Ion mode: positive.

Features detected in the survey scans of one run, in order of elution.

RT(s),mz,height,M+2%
620,722.383,3.6e1,-
620,309.195,2.4e1,-
620,716.263,2.2e1,-
620,674.269,1.8e1,-
620,752.215,1.5e1,-
621,1409.509,1.6e1,-
621,186.959,2.7e1,-
623,101.073,1.5e1,-
623,111.524,3.0e1,-
623,130.968,2.5e1,-
623,341.250,2.3e1,-
623,143.965,1.5e1,-
623,113.023,1.5e1,-
624,130.011,1.9e1,-
624,434.330,1.8e1,-
625,141.959,3.6e1,-
625,316.310,2.2e1,-
626,1032.444,4.2e1,-
626,432.189,2.6e1,-
626,469.113,1.9e1,-
628,617.196,4.0e1,-
628,500.271,1.6e1,-
628,572.202,1.4e1,-
629,130.971,3.7e1,-
629,1035.541,2.8e1,-
629,286.613,2.4e1,-
629,213.145,2.1e1,-
629,452.212,7.8e1,-
629,412.185,5.5e1,-
629,574.154,1.9e1,-
631,158.962,7.2e1,-
631,520.472,1.7e1,-
631,158.963,7.4e1,-
632,110.022,2.8e1,-
633,480.277,3.5e1,-
635,366.122,3.7e1,-
635,128.956,3.3e1,-
635,130.969,3.0e1,-
635,1044.939,2.9e1,-
635,1375.585,6.6e1,-
635,633.226,4.5e1,-
635,366.128,3.3e1,-
635,186.959,3.2e1,-
635,1042.927,2.8e1,-
635,709.337,2.6e1,-
635,110.025,2.5e1,-
635,571.191,2.5e1,-
635,1406.518,1.6e1,-
636,293.199,5.9e1,-
636,677.325,5.5e1,-
636,243.204,5.0e1,-
636,715.266,3.4e1,-
636,596.240,3.3e1,-
636,368.627,2.7e1,-
636,279.219,2.0e1,-
636,286.108,1.9e1,-
636,772.241,1.7e1,-
636,1354.575,1.6e1,-
636,269.169,1.4e1,-
636,733.238,5.4e1,-
636,715.276,3.6e1,-
636,569.204,3.2e1,-
636,648.144,1.8e1,-
636,668.287,1.6e1,-
636,184.981,1.5e1,-
637,577.235,7.2e1,-
637,336.240,6.8e1,-
637,617.220,4.8e1,-
637,309.193,2.8e1,-
637,578.249,1.8e1,-
638,468.276,6.9e1,-
638,111.522,1.8e1,-
638,337.251,1.7e1,-
638,115.969,1.6e1,-
640,458.232,3.4e1,-
640,100.513,2.7e1,-
641,304.292,2.0e1,-
643,492.236,7.4e1,-
643,540.268,6.3e1,-
643,128.953,3.0e1,-
643,111.984,1.4e1,-
643,617.194,2.5e1,-
643,287.613,1.8e1,-
643,332.303,1.6e1,-
644,111.524,2.1e1,-
645,141.964,4.9e1,-
645,493.243,2.4e1,-
646,184.983,2.4e1,-
647,128.952,2.6e1,-
647,115.964,2.2e1,-
648,143.960,2.5e1,-
648,111.521,2.5e1,-
649,113.968,5.1e1,-
650,158.004,3.6e1,-
653,112.019,7.3e1,-
656,130.970,2.7e1,-
656,115.968,2.0e1,-
656,158.000,2.4e1,-
657,335.111,1.9e1,-
658,606.288,2.7e1,-
